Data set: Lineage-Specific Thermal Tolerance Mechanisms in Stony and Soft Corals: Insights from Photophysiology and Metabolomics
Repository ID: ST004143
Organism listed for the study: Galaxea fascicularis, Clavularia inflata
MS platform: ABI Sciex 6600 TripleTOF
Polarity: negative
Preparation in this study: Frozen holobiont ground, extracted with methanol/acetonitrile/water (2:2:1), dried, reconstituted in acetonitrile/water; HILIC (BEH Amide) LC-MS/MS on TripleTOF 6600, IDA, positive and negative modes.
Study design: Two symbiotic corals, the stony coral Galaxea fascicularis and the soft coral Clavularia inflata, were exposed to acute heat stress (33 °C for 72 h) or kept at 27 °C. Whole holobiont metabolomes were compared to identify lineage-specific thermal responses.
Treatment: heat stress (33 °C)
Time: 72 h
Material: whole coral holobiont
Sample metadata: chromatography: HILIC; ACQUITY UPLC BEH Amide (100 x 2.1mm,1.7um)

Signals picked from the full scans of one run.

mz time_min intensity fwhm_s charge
566.207 0.52 1.5e7 3 1
122.025 0.52 1.5e7 3 -
528.261 0.53 7.6e8 2 1
470.255 0.53 4.1e8 2 1
412.250 0.53 2.9e8 2 1
398.234 0.53 9.6e7 2 -
600.467 0.53 4.2e7 3 1
570.421 0.53 4.0e7 3 -
568.405 0.53 3.3e7 3 -
116.929 0.53 3.1e7 10 -
83.025 0.53 2.5e7 18 -
935.553 0.53 2.4e7 3 1
124.991 0.53 2.4e7 3 -
1018.555 0.53 2.3e7 3 1
572.437 0.53 2.2e7 3 1
205.160 0.53 2.1e7 3 -
614.483 0.53 1.9e7 3 1
146.966 0.53 1.3e7 3 -
796.600 0.53 1.0e7 3 -
421.296 0.53 9.9e6 4 -
99.020 0.53 9.8e6 9 -
514.245 0.54 2.4e8 3 1
266.140 0.54 2.2e8 2 1
456.239 0.54 1.3e8 3 1
85.004 0.54 1.2e8 7 -
318.171 0.54 4.3e7 2 -
602.446 0.54 3.0e7 3 1
276.161 0.54 2.8e7 3 -
334.202 0.54 2.4e7 3 -
219.176 0.54 2.0e7 3 -
286.181 0.54 1.6e7 2 -
426.196 0.54 1.5e7 3 1
103.015 0.54 1.3e7 9 -
653.302 0.54 1.2e7 3 -
392.146 0.54 1.2e7 5 -
80.917 0.54 1.1e7 3 -
477.359 0.54 1.1e7 2 -
461.364 0.54 1.1e7 3 -
78.919 0.54 9.6e6 3 -
486.250 0.55 1.2e9 3 1
472.234 0.55 4.3e8 2 1
428.245 0.55 9.8e7 3 1
376.152 0.55 5.5e7 2 -
337.104 0.55 4.9e7 2 -
112.041 0.55 4.8e7 3 -
414.229 0.55 4.2e7 3 1
226.072 0.55 3.8e7 2 -
315.197 0.55 3.6e7 3 -
126.056 0.55 3.5e7 3 -
331.192 0.55 3.3e7 3 -
313.181 0.55 2.8e7 5 -
252.124 0.55 2.0e7 3 -
544.256 0.55 1.7e7 3 -
100.934 0.55 1.3e7 5 -
377.234 0.55 1.3e7 2 -
513.322 0.55 1.2e7 3 -
361.202 0.55 1.2e7 2 -
98.025 0.55 1.2e7 3 -
371.186 0.55 1.1e7 3 -
499.343 0.55 1.1e7 2 -
212.057 0.55 9.9e6 3 -
373.202 0.56 1.1e8 4 1
223.029 0.56 5.4e7 3 -
345.244 0.56 4.2e7 3 -
629.349 0.56 3.7e7 2 1
210.077 0.56 3.0e7 2 -
449.218 0.56 2.5e7 2 -
239.060 0.56 2.4e7 3 -
331.228 0.56 1.1e7 3 -
432.203 0.56 9.8e6 2 -
433.224 0.57 4.5e7 3 -
590.447 0.57 3.7e7 3 1
531.241 0.57 3.0e7 2 -
604.463 0.57 2.8e7 3 1
588.432 0.57 2.8e7 3 1
618.478 0.57 1.8e7 3 -
375.182 0.57 1.2e7 5 1
110.976 0.58 7.9e7 4 -
455.175 0.58 3.5e7 3 1
351.221 0.58 2.5e7 3 -
565.246 0.58 2.3e7 3 -
180.034 0.58 1.5e7 4 -
337.205 0.58 1.4e7 4 -
607.425 0.58 1.2e7 4 1
597.396 0.58 9.6e6 3 -
171.012 0.60 3.3e7 6 -
444.240 0.60 2.0e7 2 1
621.453 0.60 1.7e7 2 -
645.344 0.60 1.7e7 3 -
194.046 0.60 1.5e7 3 -
286.125 0.60 9.6e6 5 2
196.911 0.61 1.6e8 3 -
405.192 0.61 9.6e7 2 -
468.188 0.61 3.5e7 2 -
329.176 0.61 3.1e7 3 1
311.165 0.61 2.7e7 3 -
389.197 0.61 2.3e7 5 -
345.171 0.61 2.0e7 3 -
347.187 0.61 1.9e7 3 -
267.176 0.61 1.8e7 3 -
285.150 0.61 1.5e7 3 -
292.125 0.61 1.4e7 4 2
285.186 0.61 1.2e7 3 -
285.117 0.61 1.0e7 4 -
431.293 0.62 1.1e9 4 1
327.160 0.62 6.7e7 3 1
387.181 0.62 4.8e7 3 -
441.169 0.62 3.7e7 3 -
445.309 0.62 3.1e7 4 1
837.491 0.62 2.6e7 4 -
283.171 0.62 2.5e7 3 -
295.301 0.62 1.8e7 4 -
279.117 0.62 1.6e7 4 -
839.499 0.62 1.5e7 3 1
841.513 0.62 1.3e7 3 -
403.262 0.63 6.7e9 5 1
417.277 0.63 7.1e8 5 1
267.269 0.63 1.3e8 5 1
811.471 0.63 3.2e7 4 -
937.514 0.63 2.2e7 2 1
281.285 0.63 1.5e7 4 -
100.817 0.63 1.2e7 4 -
427.262 0.63 9.9e6 5 -
331.264 0.64 1.7e8 2 1
329.249 0.64 2.8e7 3 -
865.514 0.64 1.7e7 5 1
236.990 0.64 1.0e7 6 -
389.246 0.65 4.5e8 5 1
375.231 0.65 8.6e7 4 1
408.243 0.65 3.8e7 3 1
401.246 0.65 2.9e7 4 1
809.546 0.65 2.6e7 3 -
435.203 0.65 2.1e7 3 1
429.277 0.65 2.1e7 5 -
392.248 0.65 1.7e7 5 -
434.258 0.65 1.6e7 3 -
811.561 0.65 1.6e7 3 -
413.163 0.65 1.3e7 3 -
418.264 0.65 1.2e7 4 -
78.959 0.65 1.0e7 3 -
405.277 0.66 8.8e9 3 1
377.246 0.66 2.1e9 3 1
391.262 0.66 1.7e9 3 1
419.294 0.66 2.3e8 3 1
433.310 0.66 1.3e8 3 1
227.202 0.66 5.5e7 4 1
435.288 0.66 4.8e7 3 1
403.289 0.66 4.7e7 5 -
273.186 0.66 4.6e7 3 1
417.242 0.66 2.3e7 3 -
437.304 0.66 2.2e7 2 -
509.087 0.66 2.0e7 3 -
225.186 0.66 1.7e7 3 -
101.321 0.66 1.5e7 3 -
293.212 0.66 1.3e7 3 -
152.996 0.66 1.2e7 4 -
737.451 0.66 1.0e7 3 -
763.467 0.67 2.0e8 3 1
765.483 0.67 1.6e8 3 1
319.228 0.67 3.8e7 5 1
365.270 0.67 2.4e7 9 1
793.514 0.67 2.1e7 4 1
413.291 0.67 1.6e7 5 -
791.498 0.67 1.3e7 5 1
505.203 0.67 1.2e7 4 -
757.503 0.67 1.1e7 3 1
347.259 0.67 1.0e7 7 -
180.981 0.68 1.4e7 6 -
1069.557 0.68 9.8e6 3 -
750.553 0.69 3.2e7 3 1
736.537 0.69 2.2e7 4 1
477.359 0.69 9.9e6 11 1
92.025 0.72 3.0e7 5 1
91.030 0.72 9.7e6 4 -
83.025 0.73 2.6e7 5 1
303.233 0.74 1.3e9 5 1
85.004 0.74 1.1e8 13 -
116.929 0.74 3.6e7 6 -
281.249 0.75 1.7e8 4 1
327.233 0.75 1.5e8 4 1
301.217 0.76 4.9e8 5 1
283.264 0.76 1.0e8 4 1
214.072 0.76 1.3e7 3 -
279.233 0.77 3.4e8 3 1
275.202 0.78 3.6e8 3 1
277.217 0.78 2.5e8 3 1
335.223 0.78 3.0e7 11 -
333.207 0.78 2.3e7 11 1
309.207 0.78 1.0e7 7 1
103.015 0.78 1.0e7 13 -
93.009 0.78 9.7e6 13 -
255.233 0.79 8.5e8 3 1
253.217 0.79 4.4e8 3 1
148.924 0.79 3.5e7 5 1
83.025 0.79 2.8e7 7 -
92.025 0.79 2.8e7 9 -
411.312 0.79 1.2e7 3 1
307.192 0.79 1.1e7 8 1
251.202 0.80 6.8e7 3 1
299.202 0.80 1.9e7 3 -
78.919 0.80 1.4e7 7 -
445.309 0.80 1.2e7 3 -
431.293 0.82 3.5e8 4 1
249.186 0.82 8.5e7 3 1
241.217 0.82 2.6e7 3 1
227.202 0.83 3.3e8 3 1
417.278 0.83 2.4e8 4 1
126.970 0.83 2.4e7 11 -
317.212 0.84 8.7e7 3 1
225.186 0.84 7.7e7 3 1
267.269 0.84 3.6e7 4 1
503.187 0.84 2.3e7 3 1
106.981 0.84 1.9e7 2 -
810.480 0.84 1.2e7 3 1
403.262 0.85 2.2e9 4 1
80.917 0.86 5.0e8 2 -
78.919 0.86 4.6e8 2 -
389.246 0.86 1.4e8 4 1
273.186 0.86 1.2e8 3 1
229.196 0.86 3.2e7 3 -
441.322 0.86 3.0e7 3 -
375.231 0.86 1.7e7 4 1
175.149 0.86 1.2e7 3 -
106.981 0.87 8.1e7 3 1
393.301 0.87 2.5e7 3 1
413.291 0.90 9.6e6 5 1
483.188 0.91 9.8e6 4 1
80.917 0.92 2.8e9 7 -
78.919 0.92 2.6e9 7 -
180.842 0.92 5.3e7 10 -
162.841 0.92 2.2e7 6 -
158.845 0.92 1.9e7 7 -
184.823 0.92 1.2e7 7 -
178.844 0.94 5.3e7 11 -
160.843 0.94 3.9e7 7 -
177.870 0.94 1.1e7 7 -
624.312 0.95 2.6e7 9 1
240.751 0.95 1.5e7 8 -
182.825 0.96 2.4e7 7 -
238.754 0.96 1.5e7 7 -
80.914 0.97 2.1e7 6 -
78.916 0.97 1.8e7 7 -
180.827 0.97 1.1e7 7 -
626.310 0.98 2.7e7 9 1
675.348 0.99 1.1e7 3 1
80.917 1.00 2.6e9 3 -
668.338 1.00 2.4e7 4 1
78.922 1.00 1.8e7 5 -
937.514 1.01 1.1e7 9 1
319.228 1.02 1.6e7 9 1
129.056 1.04 1.2e7 3 -
229.002 1.04 1.0e7 8 -
588.412 1.04 1.0e7 3 1
317.212 1.05 1.5e7 9 1
544.386 1.05 1.0e7 6 1
149.995 1.06 4.6e7 94 -
92.025 1.06 2.6e7 6 -
365.270 1.06 1.8e7 11 1
337.239 1.06 9.7e6 5 1
335.223 1.08 8.0e7 7 1
116.929 1.08 3.7e7 6 -
129.056 1.08 1.4e7 5 -
408.242 1.08 1.1e7 8 1
85.004 1.09 9.8e7 7 -
83.025 1.09 2.9e7 3 -
349.202 1.09 1.2e7 6 1
333.207 1.10 2.6e7 11 1
92.025 1.11 2.6e7 9 1
865.513 1.11 2.1e7 9 1
433.309 1.12 5.1e7 8 1
116.929 1.12 3.7e7 3 -
182.997 1.13 8.5e7 9 1
80.917 1.13 7.0e7 5 -
405.313 1.13 2.2e7 9 -
419.293 1.15 9.8e7 9 1
505.203 1.15 1.7e7 11 -
811.562 1.15 1.2e7 7 1
405.278 1.17 3.4e9 9 1
377.246 1.18 6.7e8 11 -
391.262 1.18 5.9e8 10 1
83.025 1.18 2.9e7 7 1
379.252 1.18 2.3e7 11 -
128.968 1.19 9.8e6 38 -
122.976 1.20 5.8e7 32 -
574.433 1.22 2.3e7 14 1
378.250 1.23 1.4e8 11 -
85.004 1.23 1.1e8 18 -
83.025 1.23 3.4e7 5 -
92.025 1.23 2.8e7 7 -
106.981 1.23 1.1e7 6 -
309.207 1.24 1.9e7 9 1
78.919 1.26 2.8e7 5 -
311.223 1.26 1.5e7 9 1
791.499 1.27 1.5e7 13 1
793.514 1.28 2.5e7 13 1
91.030 1.28 9.7e6 15 -
126.970 1.29 2.6e7 17 -
240.051 1.29 1.2e7 8 1
560.417 1.29 1.2e7 13 1
311.187 1.29 1.1e7 5 1
435.289 1.29 1.0e7 13 1
92.025 1.30 3.2e7 9 -
196.062 1.30 3.1e7 9 1
391.213 1.30 2.6e7 13 1
307.192 1.30 1.7e7 11 1
763.467 1.32 1.8e8 13 1
765.483 1.32 1.6e8 13 1
78.919 1.32 1.7e7 9 -
103.015 1.32 1.2e7 61 -
553.269 1.34 1.2e8 7 1
125.036 1.34 1.1e8 5 1
737.452 1.34 1.4e7 13 1
546.401 1.37 5.8e7 13 1
333.207 1.41 2.8e7 7 1
315.197 1.41 1.0e7 7 1
92.025 1.42 3.0e7 4 -
195.103 1.43 1.9e7 7 1
750.553 1.45 3.7e7 7 1
351.218 1.45 2.4e7 10 1
393.301 1.49 1.3e7 7 1
92.025 1.50 3.0e7 9 -
736.537 1.50 1.7e7 8 1
305.176 1.50 1.2e7 21 1
111.020 1.53 8.8e7 5 1
83.025 1.60 3.0e7 11 -
126.971 1.65 2.2e7 9 -
572.417 1.69 2.7e7 8 1
85.004 1.72 1.1e8 13 -
365.270 1.72 2.6e7 5 1
558.401 1.72 1.5e7 7 1
92.025 1.73 3.2e7 9 -
83.025 1.74 3.1e7 7 -
85.004 1.75 1.0e8 3 -
544.386 1.75 1.0e8 7 1
607.382 1.75 1.4e7 8 -
580.363 1.75 1.2e7 7 1
648.397 1.75 1.1e7 5 1
241.083 1.80 1.3e7 7 1
196.011 1.81 2.0e7 11 -
91.030 1.81 1.0e7 13 -
92.025 1.82 3.4e7 9 -
83.025 1.82 3.3e7 13 -
201.150 1.83 1.3e7 5 1
255.233 1.88 2.1e7 7 1
196.061 1.88 1.2e7 7 -
253.093 1.89 3.9e7 7 1
509.276 1.89 3.2e7 7 1
273.186 1.89 2.1e7 7 1
569.297 1.89 1.4e7 7 1
545.253 1.89 1.2e7 7 1
275.202 1.91 4.5e7 7 1
552.282 1.91 3.0e7 6 1
170.997 1.91 1.6e7 14 1
511.292 1.92 1.6e7 7 1
554.297 1.92 1.5e7 7 1
602.464 1.92 1.1e7 6 1
796.631 1.93 1.1e7 7 1
782.616 1.94 7.4e7 6 1
588.448 1.94 1.3e7 7 1
96.960 1.95 1.7e7 3 -
305.176 1.96 2.3e7 3 1
768.600 1.96 1.7e7 7 1
610.407 1.96 1.1e7 10 1
678.444 1.96 1.1e7 7 1
574.433 1.97 2.0e8 7 1
196.066 1.97 3.2e7 7 1
239.071 1.97 2.5e7 9 1
287.165 1.97 1.2e7 3 1
637.429 1.97 1.1e7 8 1
161.046 1.97 1.0e7 65 -
182.049 1.98 3.2e8 8 1
256.086 1.98 3.0e7 7 1
560.417 2.00 9.2e7 6 1
92.025 2.00 3.7e7 10 -
83.025 2.00 3.0e7 5 -
726.553 2.02 4.8e7 5 1
546.402 2.04 5.0e8 5 1
85.004 2.04 1.1e8 18 -
582.378 2.04 2.5e7 5 1
609.397 2.04 1.8e7 6 -
106.041 2.04 1.1e7 63 -
589.408 2.04 1.1e7 5 1
712.537 2.05 2.2e7 5 1
215.002 2.06 1.1e8 19 -
212.002 2.06 6.8e7 18 -
274.003 2.06 1.1e7 19 1
532.386 2.07 5.1e7 5 1
85.004 2.08 1.1e8 2 -
518.370 2.09 2.5e7 5 1
230.013 2.10 1.2e7 20 -
245.013 2.12 3.4e7 18 1
83.025 2.12 3.2e7 6 -
242.013 2.12 2.3e7 16 1
93.009 2.12 1.4e7 89 1
196.061 2.14 1.2e7 15 -
83.025 2.19 3.0e7 12 -
1069.557 2.24 2.4e7 7 1
91.030 2.29 1.3e7 21 -
930.610 2.31 1.2e7 3 1
837.613 2.35 5.3e7 5 1
